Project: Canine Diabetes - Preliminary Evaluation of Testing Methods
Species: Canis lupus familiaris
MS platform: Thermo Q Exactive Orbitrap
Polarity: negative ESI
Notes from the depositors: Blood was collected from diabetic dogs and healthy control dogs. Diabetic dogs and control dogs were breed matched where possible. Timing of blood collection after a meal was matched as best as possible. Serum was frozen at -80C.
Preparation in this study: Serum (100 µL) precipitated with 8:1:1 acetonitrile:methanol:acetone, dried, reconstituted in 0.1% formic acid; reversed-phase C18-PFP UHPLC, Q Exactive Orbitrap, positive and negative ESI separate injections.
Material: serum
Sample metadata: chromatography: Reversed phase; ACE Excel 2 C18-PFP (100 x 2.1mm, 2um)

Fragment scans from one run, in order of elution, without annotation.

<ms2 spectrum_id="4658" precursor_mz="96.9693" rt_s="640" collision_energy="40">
<moz>78.9585 96.9691</moz>
<i>999 156</i>
</ms2>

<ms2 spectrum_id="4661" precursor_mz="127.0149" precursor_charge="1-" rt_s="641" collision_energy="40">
<moz>57.0385 61.8893 82.9458 85.0400 92.0807 92.0861 112.9450</moz>
<i>243 247 651 481 369 999 282</i>
</ms2>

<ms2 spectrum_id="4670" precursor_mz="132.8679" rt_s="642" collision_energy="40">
<moz>62.9146 96.9695 106.0408 132.8679</moz>
<i>12 49 14 999</i>
</ms2>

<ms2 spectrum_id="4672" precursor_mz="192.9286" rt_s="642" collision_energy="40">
<moz>61.9878 89.9254 90.9332 92.0823 92.0867 102.9334 104.0140 119.8950 132.0098 146.9236 150.0196 178.0023</moz>
<i>62 111 999 69 63 437 139 58 284 91 82 953</i>
</ms2>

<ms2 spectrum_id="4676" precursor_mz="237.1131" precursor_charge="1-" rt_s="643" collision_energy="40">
<moz>75.3234 76.5978 81.1744 94.6555 116.6102 162.4103 193.1241</moz>
<i>593 623 597 629 596 651 999</i>
</ms2>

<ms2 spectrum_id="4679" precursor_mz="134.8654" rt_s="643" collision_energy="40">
<moz>65.0139 107.8533 134.8656</moz>
<i>31 14 999</i>
</ms2>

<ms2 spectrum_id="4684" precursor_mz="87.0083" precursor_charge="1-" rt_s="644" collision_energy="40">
<moz>52.9127 69.6735 87.0083</moz>
<i>56 63 999</i>
</ms2>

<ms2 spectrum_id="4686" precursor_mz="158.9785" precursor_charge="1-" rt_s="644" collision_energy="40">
<moz>89.0143 92.0840 102.9887 113.0977 130.9837</moz>
<i>49 52 962 68 999</i>
</ms2>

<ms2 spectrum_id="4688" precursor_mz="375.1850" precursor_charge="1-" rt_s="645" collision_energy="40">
<moz>63.9618 79.9569 80.9648 101.9293 103.1238 191.0748 293.2122 375.1855</moz>
<i>119 999 663 54 46 63 71 112</i>
</ms2>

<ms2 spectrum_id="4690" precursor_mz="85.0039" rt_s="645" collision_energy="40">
<moz>57.9927 68.0106 85.0039</moz>
<i>57 10 999</i>
</ms2>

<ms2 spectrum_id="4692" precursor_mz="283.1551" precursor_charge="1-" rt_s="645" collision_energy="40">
<moz>51.8587 56.4096 137.8802 179.5871 187.1557 265.5601</moz>
<i>764 720 876 999 942 876</i>
</ms2>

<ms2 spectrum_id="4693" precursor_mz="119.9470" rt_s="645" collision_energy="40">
<moz>61.9877 100.9143</moz>
<i>999 37</i>
</ms2>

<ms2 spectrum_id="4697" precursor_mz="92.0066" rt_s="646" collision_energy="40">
<moz>50.0027 64.0062 65.0139</moz>
<i>12 12 999</i>
</ms2>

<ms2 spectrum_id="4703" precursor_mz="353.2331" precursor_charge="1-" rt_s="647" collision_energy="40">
<moz>50.8764 52.5586 52.8109 53.4672 62.9420 82.2845 85.2433 256.0457</moz>
<i>999 899 942 900 984 940 996 971</i>
</ms2>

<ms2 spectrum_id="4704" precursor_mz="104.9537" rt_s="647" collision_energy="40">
<moz>61.9877 92.0835</moz>
<i>506 999</i>
</ms2>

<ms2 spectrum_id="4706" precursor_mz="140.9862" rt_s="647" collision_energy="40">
<moz>51.6699 53.2508 64.8396 82.9539 88.7282 97.0596 124.7240</moz>
<i>137 122 118 122 115 999 131</i>
</ms2>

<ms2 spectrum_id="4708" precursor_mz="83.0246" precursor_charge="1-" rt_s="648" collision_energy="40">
<moz>68.0008 83.0247</moz>
<i>16 999</i>
</ms2>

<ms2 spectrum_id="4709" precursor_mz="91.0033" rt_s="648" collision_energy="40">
<moz>53.0793 54.6723 59.2010 65.0139</moz>
<i>569 690 541 999</i>
</ms2>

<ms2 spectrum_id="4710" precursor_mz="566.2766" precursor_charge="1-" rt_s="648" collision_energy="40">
<moz>79.9570 80.9650 92.0853 106.9809 124.0078 498.2905 499.2945</moz>
<i>112 38 46 73 90 999 29</i>
</ms2>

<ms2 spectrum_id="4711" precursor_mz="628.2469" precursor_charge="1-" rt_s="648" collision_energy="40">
<moz>52.9087 92.0815 92.0881 94.9806 124.0077 143.8814 232.9304 498.2900 506.3729 536.2343 582.2446</moz>
<i>107 643 256 142 210 121 119 143 122 999 520</i>
</ms2>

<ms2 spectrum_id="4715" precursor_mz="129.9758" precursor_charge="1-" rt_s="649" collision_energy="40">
<moz>61.9878 65.0139 92.0853</moz>
<i>999 21 43</i>
</ms2>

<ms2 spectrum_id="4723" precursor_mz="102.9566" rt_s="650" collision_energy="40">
<moz>59.0131 61.9879 74.9612 87.9250 92.0808 92.0865 94.0096</moz>
<i>999 130 101 120 106 148 100</i>
</ms2>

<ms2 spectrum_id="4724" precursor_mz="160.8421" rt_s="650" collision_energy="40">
<moz>53.0755 59.0132 71.0132 73.0289 85.0291 92.0847 92.9279 104.9866 132.9808 147.8102 160.8423</moz>
<i>39 66 59 169 79 78 44 82 46 40 999</i>
</ms2>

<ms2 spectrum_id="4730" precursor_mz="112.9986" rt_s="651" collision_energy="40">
<moz>68.9952 84.9903</moz>
<i>999 18</i>
</ms2>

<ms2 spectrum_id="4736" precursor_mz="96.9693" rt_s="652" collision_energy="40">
<moz>78.9585 96.9691</moz>
<i>999 174</i>
</ms2>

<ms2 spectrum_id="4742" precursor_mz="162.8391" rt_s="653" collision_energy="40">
<moz>94.9805 100.0686 118.9927 121.0519 127.1333 162.8391</moz>
<i>50 36 450 212 43 999</i>
</ms2>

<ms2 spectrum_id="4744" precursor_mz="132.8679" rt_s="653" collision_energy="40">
<moz>65.0141 91.0297 96.9695 132.8679</moz>
<i>19 26 21 999</i>
</ms2>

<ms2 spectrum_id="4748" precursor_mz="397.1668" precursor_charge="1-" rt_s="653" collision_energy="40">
<moz>79.9570 80.9650 177.0598 187.1315 248.8225 252.2995 397.1676</moz>
<i>999 81 69 51 47 57 298</i>
</ms2>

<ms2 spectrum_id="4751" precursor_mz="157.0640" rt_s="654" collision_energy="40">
<moz>92.0848 129.0889</moz>
<i>999 282</i>
</ms2>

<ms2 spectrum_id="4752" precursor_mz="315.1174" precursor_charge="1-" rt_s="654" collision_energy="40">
<moz>61.9877 89.9777 92.0844 156.0671 157.0701 241.0437 315.1176</moz>
<i>999 22 108 420 28 51 75</i>
</ms2>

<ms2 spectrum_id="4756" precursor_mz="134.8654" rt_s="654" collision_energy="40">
<moz>65.0140 92.0254 92.0831 109.9357 134.8656</moz>
<i>17 17 19 13 999</i>
</ms2>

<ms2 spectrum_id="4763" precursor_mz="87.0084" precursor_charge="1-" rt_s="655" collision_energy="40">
<moz>51.9098 63.4921 87.0083</moz>
<i>70 73 999</i>
</ms2>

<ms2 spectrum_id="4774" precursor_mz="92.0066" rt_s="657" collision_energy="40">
<moz>50.0028 65.0139</moz>
<i>11 999</i>
</ms2>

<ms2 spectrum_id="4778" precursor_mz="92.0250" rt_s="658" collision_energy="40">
<moz>65.0139 92.0250</moz>
<i>999 513</i>
</ms2>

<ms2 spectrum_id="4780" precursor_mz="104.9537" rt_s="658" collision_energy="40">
<moz>58.9947 66.0717 76.9584 92.0873</moz>
<i>790 892 999 941</i>
</ms2>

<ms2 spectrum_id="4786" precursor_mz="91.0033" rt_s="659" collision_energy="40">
<moz>65.0139 77.9159 83.2608</moz>
<i>999 463 423</i>
</ms2>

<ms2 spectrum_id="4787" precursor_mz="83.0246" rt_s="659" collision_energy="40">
<moz>66.9585 68.0009 83.0247</moz>
<i>5 20 999</i>
</ms2>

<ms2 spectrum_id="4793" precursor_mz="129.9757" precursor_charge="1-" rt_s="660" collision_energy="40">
<moz>61.9877 65.0141 92.0807 92.0861</moz>
<i>999 17 15 28</i>
</ms2>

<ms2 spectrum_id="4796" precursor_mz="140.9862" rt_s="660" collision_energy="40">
<moz>72.0872 72.9925 82.9537 83.0250 97.0592</moz>
<i>207 350 493 514 999</i>
</ms2>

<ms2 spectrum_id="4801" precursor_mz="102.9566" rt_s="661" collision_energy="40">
<moz>59.0132 74.9612 87.9248 89.9253</moz>
<i>999 388 107 109</i>
</ms2>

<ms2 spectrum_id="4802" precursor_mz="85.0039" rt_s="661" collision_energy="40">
<moz>57.9928 85.0039</moz>
<i>28 999</i>
</ms2>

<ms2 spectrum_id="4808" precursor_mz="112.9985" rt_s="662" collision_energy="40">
<moz>68.9952 84.9904 112.9993</moz>
<i>999 10 10</i>
</ms2>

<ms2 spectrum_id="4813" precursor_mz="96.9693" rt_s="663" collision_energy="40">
<moz>78.9585 96.9691</moz>
<i>999 165</i>
</ms2>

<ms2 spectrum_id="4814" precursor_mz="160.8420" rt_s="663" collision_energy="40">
<moz>59.0130 73.0290 85.0294 133.0407 160.8424</moz>
<i>72 254 83 56 999</i>
</ms2>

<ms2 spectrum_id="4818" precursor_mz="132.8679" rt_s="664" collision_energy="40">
<moz>65.0139 70.0492 91.0303 92.0844 96.9694 106.0409 132.8679</moz>
<i>14 11 15 17 19 18 999</i>
</ms2>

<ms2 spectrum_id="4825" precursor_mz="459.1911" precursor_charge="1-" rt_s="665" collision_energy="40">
<moz>50.0387 92.0814 92.0866 239.0645 243.0561 245.0708 257.0719 285.0647 316.0245 356.9384 413.1830 428.9319</moz>
<i>130 307 316 129 188 137 714 783 144 134 999 152</i>
</ms2>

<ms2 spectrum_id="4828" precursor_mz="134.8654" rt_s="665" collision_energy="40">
<moz>65.9982 92.0823 92.0873 134.8657</moz>
<i>11 58 13 999</i>
</ms2>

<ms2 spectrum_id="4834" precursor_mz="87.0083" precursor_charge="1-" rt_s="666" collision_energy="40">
<moz>69.6397 72.4836 87.0084</moz>
<i>61 61 999</i>
</ms2>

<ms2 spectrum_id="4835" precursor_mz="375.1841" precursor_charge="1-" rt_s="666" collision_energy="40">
<moz>63.9619 79.9569 92.0829 92.0875 201.1133 375.1828</moz>
<i>272 999 222 69 79 86</i>
</ms2>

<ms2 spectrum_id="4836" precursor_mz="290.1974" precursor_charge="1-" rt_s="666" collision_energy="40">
<moz>52.6654 55.7507 56.9483 68.1540 77.9146 79.7045 94.4372 125.4326</moz>
<i>955 999 816 828 990 972 990 903</i>
</ms2>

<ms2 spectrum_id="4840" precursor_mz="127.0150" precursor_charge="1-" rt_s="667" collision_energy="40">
<moz>82.9458 92.0818 92.9355 127.0150</moz>
<i>999 660 683 908</i>
</ms2>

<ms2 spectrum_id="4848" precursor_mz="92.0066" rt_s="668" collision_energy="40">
<moz>50.0027 64.0186 65.0139</moz>
<i>15 12 999</i>
</ms2>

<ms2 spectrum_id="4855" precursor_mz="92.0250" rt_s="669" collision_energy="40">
<moz>65.0139 92.0250</moz>
<i>999 454</i>
</ms2>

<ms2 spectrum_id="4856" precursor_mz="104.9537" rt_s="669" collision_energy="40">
<moz>51.4871 53.8182 62.4679 80.2647 100.7877</moz>
<i>968 949 931 999 941</i>
</ms2>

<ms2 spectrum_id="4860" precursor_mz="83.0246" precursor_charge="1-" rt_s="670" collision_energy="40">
<moz>66.9588 68.0011 83.0247</moz>
<i>8 19 999</i>
</ms2>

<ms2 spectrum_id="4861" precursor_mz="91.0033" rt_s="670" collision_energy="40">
<moz>65.0137 65.3509 70.0142</moz>
<i>999 814 766</i>
</ms2>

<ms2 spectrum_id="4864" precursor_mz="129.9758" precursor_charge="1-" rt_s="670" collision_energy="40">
<moz>61.9877 65.0139 89.0142 92.0854</moz>
<i>999 35 22 42</i>
</ms2>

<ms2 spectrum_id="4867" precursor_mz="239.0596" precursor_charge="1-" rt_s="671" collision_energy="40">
<moz>74.9904 84.8832 91.0218 93.0010 96.9600 102.9567 135.8800 149.0095 192.0971 195.1391 223.0291</moz>
<i>178 33 128 116 44 59 27 63 32 72 999</i>
</ms2>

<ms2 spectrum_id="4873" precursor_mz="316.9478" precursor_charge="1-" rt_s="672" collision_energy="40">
<moz>92.0845 92.9199 112.9856 208.2006</moz>
<i>307 183 999 172</i>
</ms2>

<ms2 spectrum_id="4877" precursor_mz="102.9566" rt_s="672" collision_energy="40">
<moz>53.1191 57.8082 59.0132 61.4625 74.9613 75.5883 82.4657 92.0840</moz>
<i>87 93 999 82 469 85 90 169</i>
</ms2>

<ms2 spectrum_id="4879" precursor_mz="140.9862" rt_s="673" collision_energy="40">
<moz>51.5558 55.6596 78.4617 82.9539 83.0250 110.8953</moz>
<i>510 582 521 999 751 704</i>
</ms2>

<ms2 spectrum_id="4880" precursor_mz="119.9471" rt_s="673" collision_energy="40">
<moz>61.9877 97.9698</moz>
<i>999 32</i>
</ms2>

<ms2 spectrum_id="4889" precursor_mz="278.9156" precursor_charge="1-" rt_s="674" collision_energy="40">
<moz>92.0818 92.0865 126.9048 234.9259 278.9163</moz>
<i>111 325 999 102 118</i>
</ms2>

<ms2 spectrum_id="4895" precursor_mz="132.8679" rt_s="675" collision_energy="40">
<moz>67.0297 78.9588 92.0820 96.9695 132.8680</moz>
<i>17 14 12 43 999</i>
</ms2>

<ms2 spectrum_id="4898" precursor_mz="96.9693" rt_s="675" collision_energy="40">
<moz>78.9585 96.9692</moz>
<i>999 164</i>
</ms2>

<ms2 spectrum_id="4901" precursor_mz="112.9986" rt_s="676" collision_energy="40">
<moz>68.9952 84.9904 92.0828</moz>
<i>999 22 17</i>
</ms2>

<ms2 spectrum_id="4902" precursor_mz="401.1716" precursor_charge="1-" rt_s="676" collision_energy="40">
<moz>53.9812 92.0819 92.0862 100.0037 214.9583</moz>
<i>548 999 893 717 590</i>
</ms2>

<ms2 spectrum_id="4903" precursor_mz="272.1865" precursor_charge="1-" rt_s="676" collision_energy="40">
<moz>63.8982 81.5089 84.3732 154.6449 258.4751 262.2045 264.3156</moz>
<i>871 870 912 999 859 924 827</i>
</ms2>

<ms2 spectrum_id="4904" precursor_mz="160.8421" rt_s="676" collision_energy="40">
<moz>59.0131 71.0133 73.0289 85.0290 92.0861 104.9863 132.9814 160.8421</moz>
<i>96 62 207 60 52 110 63 999</i>
</ms2>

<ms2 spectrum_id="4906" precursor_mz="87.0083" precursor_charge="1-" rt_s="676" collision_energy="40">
<moz>54.6206 61.7514 64.1574 65.5276 83.2145 87.0083</moz>
<i>70 86 87 78 82 999</i>
</ms2>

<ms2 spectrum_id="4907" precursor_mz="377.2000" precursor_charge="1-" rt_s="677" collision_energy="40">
<moz>63.9618 79.9569 80.9650 92.0831 129.1404 207.1071 297.2433 298.9502 336.7619 377.2019</moz>
<i>515 999 110 210 50 340 80 50 52 326</i>
</ms2>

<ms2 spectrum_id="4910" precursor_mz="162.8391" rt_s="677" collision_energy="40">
<moz>112.6322 118.9931 121.0520 162.8391</moz>
<i>75 773 418 999</i>
</ms2>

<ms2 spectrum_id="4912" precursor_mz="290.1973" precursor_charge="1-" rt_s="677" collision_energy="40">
<moz>56.0171 58.9035 96.9930 116.9038 189.1163 285.3089</moz>
<i>603 695 999 730 783 733</i>
</ms2>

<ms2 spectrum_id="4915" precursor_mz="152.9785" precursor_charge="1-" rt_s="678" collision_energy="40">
<moz>68.9520 73.0975 92.0832 108.9888 127.9001</moz>
<i>603 516 809 999 743</i>
</ms2>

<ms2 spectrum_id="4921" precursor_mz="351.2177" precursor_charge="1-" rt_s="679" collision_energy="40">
<moz>61.1574 69.7708 78.2909 92.0823 107.3880 120.6825 126.6274 183.3017</moz>
<i>653 602 660 999 679 672 632 676</i>
</ms2>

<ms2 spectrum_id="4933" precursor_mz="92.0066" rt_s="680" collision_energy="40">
<moz>64.0060 65.0139</moz>
<i>13 999</i>
</ms2>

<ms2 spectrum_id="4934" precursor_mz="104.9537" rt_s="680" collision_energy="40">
<moz>50.2715 88.7443</moz>
<i>941 999</i>
</ms2>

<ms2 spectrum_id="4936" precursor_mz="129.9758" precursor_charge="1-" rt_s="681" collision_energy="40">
<moz>61.9878 64.9307 65.0139 92.0828 117.8827</moz>
<i>999 20 27 39 20</i>
</ms2>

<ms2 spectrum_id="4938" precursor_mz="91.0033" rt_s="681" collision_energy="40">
<moz>65.0141 65.0989 77.2434 85.4399</moz>
<i>999 392 418 374</i>
</ms2>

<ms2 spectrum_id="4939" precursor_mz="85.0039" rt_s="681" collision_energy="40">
<moz>57.9927 85.0039</moz>
<i>47 999</i>
</ms2>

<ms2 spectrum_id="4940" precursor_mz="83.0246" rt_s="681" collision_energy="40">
<moz>66.9587 68.0012 83.0246</moz>
<i>8 8 999</i>
</ms2>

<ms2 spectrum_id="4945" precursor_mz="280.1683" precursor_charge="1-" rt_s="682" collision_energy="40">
<moz>55.0180 89.9098 92.0816 162.0268</moz>
<i>971 871 999 930</i>
</ms2>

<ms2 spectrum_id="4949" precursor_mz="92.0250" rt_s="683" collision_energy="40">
<moz>65.0139 65.9979 92.0250</moz>
<i>999 13 543</i>
</ms2>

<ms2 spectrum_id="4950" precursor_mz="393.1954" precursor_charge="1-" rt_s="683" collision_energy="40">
<moz>58.8923 79.9573 96.9600 135.8605 393.1950</moz>
<i>64 67 999 61 242</i>
</ms2>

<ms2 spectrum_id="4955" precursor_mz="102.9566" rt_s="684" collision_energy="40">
<moz>59.0132 61.9879 74.9612 83.0387 89.9256 92.0848</moz>
<i>999 125 181 123 183 294</i>
</ms2>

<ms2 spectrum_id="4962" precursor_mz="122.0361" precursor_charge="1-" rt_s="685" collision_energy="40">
<moz>61.9877 78.0259 78.0769 95.0253 122.0350</moz>
<i>899 581 601 531 999</i>
</ms2>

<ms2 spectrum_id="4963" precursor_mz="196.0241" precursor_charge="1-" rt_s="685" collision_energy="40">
<moz>50.1920 76.7908 95.4688 135.0086 150.6140 155.1198 181.0020</moz>
<i>243 240 233 227 223 246 999</i>
</ms2>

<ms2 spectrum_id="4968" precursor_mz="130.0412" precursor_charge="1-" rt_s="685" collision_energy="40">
<moz>60.9260 61.9877 89.0142 130.0411</moz>
<i>135 457 169 999</i>
</ms2>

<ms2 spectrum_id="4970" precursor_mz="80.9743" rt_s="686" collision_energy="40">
<moz>58.0348 59.5936 75.9826</moz>
<i>999 974 968</i>
</ms2>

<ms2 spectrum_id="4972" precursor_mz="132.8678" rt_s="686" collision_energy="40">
<moz>92.0853 132.8680</moz>
<i>12 999</i>
</ms2>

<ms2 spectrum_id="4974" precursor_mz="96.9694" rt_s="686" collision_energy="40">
<moz>78.9585 96.9693</moz>
<i>999 160</i>
</ms2>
